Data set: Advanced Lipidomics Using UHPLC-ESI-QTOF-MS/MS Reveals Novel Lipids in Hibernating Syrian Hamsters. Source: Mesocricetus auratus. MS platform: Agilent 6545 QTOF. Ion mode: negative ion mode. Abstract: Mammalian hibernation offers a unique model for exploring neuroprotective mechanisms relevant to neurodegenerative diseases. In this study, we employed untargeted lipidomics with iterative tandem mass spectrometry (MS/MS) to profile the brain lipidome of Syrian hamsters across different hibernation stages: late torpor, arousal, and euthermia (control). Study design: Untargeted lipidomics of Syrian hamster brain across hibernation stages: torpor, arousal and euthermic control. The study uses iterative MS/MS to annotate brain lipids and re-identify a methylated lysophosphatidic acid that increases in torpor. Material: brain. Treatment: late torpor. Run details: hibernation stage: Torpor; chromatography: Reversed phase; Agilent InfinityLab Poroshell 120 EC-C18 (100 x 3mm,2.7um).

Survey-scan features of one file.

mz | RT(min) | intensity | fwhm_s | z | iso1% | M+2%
604.397 | 3.65 | 2.3e3 | 3 | 1 | 44 | -
157.086 | 3.65 | 1.0e3 | 6 | - | - | -
774.527 | 3.65 | 9.7e2 | 7 | 1 | 64 | -
592.362 | 3.66 | 3.2e3 | 3 | 1 | 35 | -
751.475 | 3.67 | 1.2e3 | 4 | - | - | -
417.322 | 3.67 | 3.4e3 | 4 | 1 | 25 | -
391.261 | 3.67 | 1.1e3 | 5 | - | - | -
611.524 | 3.67 | 1.0e3 | 4 | 1 | 40 | -
143.991 | 3.67 | 9.5e2 | 18 | - | - | -
375.290 | 3.68 | 2.4e3 | 4 | 1 | 31 | -
606.378 | 3.69 | 2.1e3 | 4 | 1 | 49 | -
495.366 | 3.69 | 1.6e3 | 5 | 1 | 25 | -
523.363 | 3.69 | 1.5e3 | 5 | 1 | 34 | -
817.486 | 3.69 | 1.2e3 | 28 | - | - | -
497.347 | 3.69 | 1.2e3 | 8 | - | - | -
580.362 | 3.70 | 1.5e3 | 3 | - | - | -
532.340 | 3.71 | 1.3e3 | 4 | 1 | 50 | -
357.279 | 3.71 | 1.1e3 | 3 | - | - | -
157.123 | 3.72 | 7.0e3 | 3 | 1 | 11 | -
630.377 | 3.72 | 5.4e3 | 3 | 1 | 33 | -
473.326 | 3.72 | 1.7e3 | 5 | 1 | 40 | -
499.363 | 3.72 | 2.0e3 | 4 | 1 | 33 | -
644.395 | 3.72 | 1.1e3 | 5 | - | - | -
417.286 | 3.72 | 1.0e3 | 4 | 1 | 44 | -
493.353 | 3.73 | 8.1e3 | 5 | 1 | 32 | -
514.334 | 3.73 | 1.3e3 | 5 | - | - | -
399.322 | 3.75 | 2.1e3 | 4 | 1 | 29 | -
441.322 | 3.76 | 1.4e3 | 5 | 1 | 36 | -
862.509 | 3.77 | 2.0e3 | 23 | 1 | 55 | -
746.462 | 3.77 | 9.8e2 | 4 | 1 | 53 | -
158.938 | 3.77 | 1.1e3 | 24 | - | - | -
846.545 | 3.77 | 1.0e3 | 13 | 1 | 40 | -
491.337 | 3.79 | 7.4e3 | 7 | - | - | -
870.512 | 3.80 | 1.2e3 | 45 | - | - | -
511.017 | 3.80 | 1.2e3 | 18 | - | - | -
815.473 | 3.81 | 1.3e3 | 4 | 1 | 60 | -
630.420 | 3.81 | 1.1e3 | 3 | - | - | -
363.290 | 3.81 | 9.7e2 | 4 | - | - | -
468.282 | 3.82 | 2.7e3 | 3 | - | - | -
941.003 | 3.83 | 4.4e3 | 46 | - | - | -
402.321 | 3.83 | 2.7e3 | 3 | - | - | -
171.102 | 3.83 | 1.9e3 | 36 | - | - | -
485.303 | 3.83 | 1.6e3 | 4 | 1 | 35 | 56
643.405 | 3.83 | 1.2e3 | 5 | - | - | -
589.447 | 3.83 | 1.2e3 | 3 | - | - | -
669.400 | 3.83 | 1.1e3 | 4 | - | - | -
509.348 | 3.84 | 5.2e3 | 4 | 1 | 35 | -
477.356 | 3.84 | 3.7e3 | 5 | 1 | 37 | -
449.326 | 3.84 | 1.7e3 | 4 | 1 | 32 | -
644.393 | 3.85 | 3.8e3 | 3 | 1 | 46 | 20
492.340 | 3.85 | 2.3e3 | 8 | - | - | -
529.388 | 3.86 | 1.6e3 | 6 | 1 | 42 | -
415.320 | 3.87 | 6.6e3 | 3 | 1 | 26 | -
515.352 | 3.87 | 2.3e3 | 3 | 1 | 33 | -
513.377 | 3.87 | 1.4e3 | 5 | 1 | 33 | -
333.279 | 3.87 | 2.3e3 | 4 | 1 | 35 | -
628.320 | 3.87 | 1.3e3 | 4 | - | - | -
578.348 | 3.87 | 1.0e3 | 4 | - | - | -
601.371 | 3.87 | 9.6e2 | 3 | - | - | -
546.318 | 3.88 | 2.2e3 | 3 | 1 | 33 | -
866.575 | 3.89 | 3.1e3 | 12 | 1 | 51 | -
949.529 | 3.89 | 1.4e3 | 4 | 1 | 52 | 34
413.305 | 3.90 | 3.1e3 | 10 | 1 | 33 | -
588.383 | 3.90 | 1.5e3 | 4 | - | - | -
110.007 | 3.90 | 1.3e3 | 18 | - | - | -
394.329 | 3.90 | 1.2e3 | 23 | - | - | -
590.355 | 3.91 | 1.3e3 | 4 | - | - | -
931.518 | 3.91 | 1.2e3 | 6 | 1 | 60 | -
948.578 | 3.91 | 1.1e3 | 17 | 1 | 64 | 44
882.569 | 3.92 | 2.9e3 | 4 | 1 | 55 | -
411.287 | 3.92 | 1.0e3 | 11 | - | - | -
363.291 | 3.93 | 2.6e3 | 3 | - | - | -
437.288 | 3.93 | 1.1e3 | 2 | - | - | -
367.321 | 3.93 | 9.8e2 | 4 | - | - | -
851.584 | 3.95 | 1.3e3 | 8 | 1 | 39 | -
423.295 | 3.96 | 1.5e3 | 6 | - | - | -
509.431 | 3.96 | 3.1e3 | 4 | 1 | 30 | -
487.261 | 3.96 | 2.2e3 | 5 | 1 | 29 | 27
341.222 | 3.96 | 1.2e3 | 5 | - | - | -
711.512 | 3.96 | 1.1e3 | 3 | - | - | -
489.353 | 3.96 | 1.0e3 | 4 | - | - | -
529.273 | 3.97 | 7.1e3 | 5 | 1 | 36 | 6
671.520 | 3.97 | 7.0e3 | 3 | 1 | 39 | 8
1204.265 | 3.97 | 5.1e3 | 4 | 1 | 40 | 12
611.276 | 3.97 | 4.3e3 | 5 | 1 | 33 | -
391.261 | 3.97 | 3.5e3 | 5 | 1 | 26 | -
368.241 | 3.97 | 2.8e3 | 5 | - | - | -
835.526 | 3.97 | 2.6e3 | 3 | 1 | 58 | -
349.273 | 3.97 | 2.4e3 | 6 | 1 | 21 | -
473.267 | 3.97 | 2.0e3 | 4 | - | - | -
393.267 | 3.97 | 1.7e3 | 5 | 1 | 25 | 71
693.277 | 3.97 | 1.7e3 | 6 | - | - | -
845.502 | 3.97 | 1.5e3 | 4 | - | - | -
536.338 | 3.97 | 1.2e3 | 4 | - | - | -
622.515 | 3.97 | 1.1e3 | 5 | - | - | -
731.604 | 3.97 | 1.1e3 | 5 | - | - | -
977.771 | 3.97 | 9.6e2 | 2 | - | - | -
703.573 | 3.98 | 6.9e3 | 5 | 1 | 53 | 21
719.618 | 3.98 | 5.9e3 | 4 | 1 | 46 | 14
689.557 | 3.98 | 5.8e3 | 6 | 1 | 53 | -
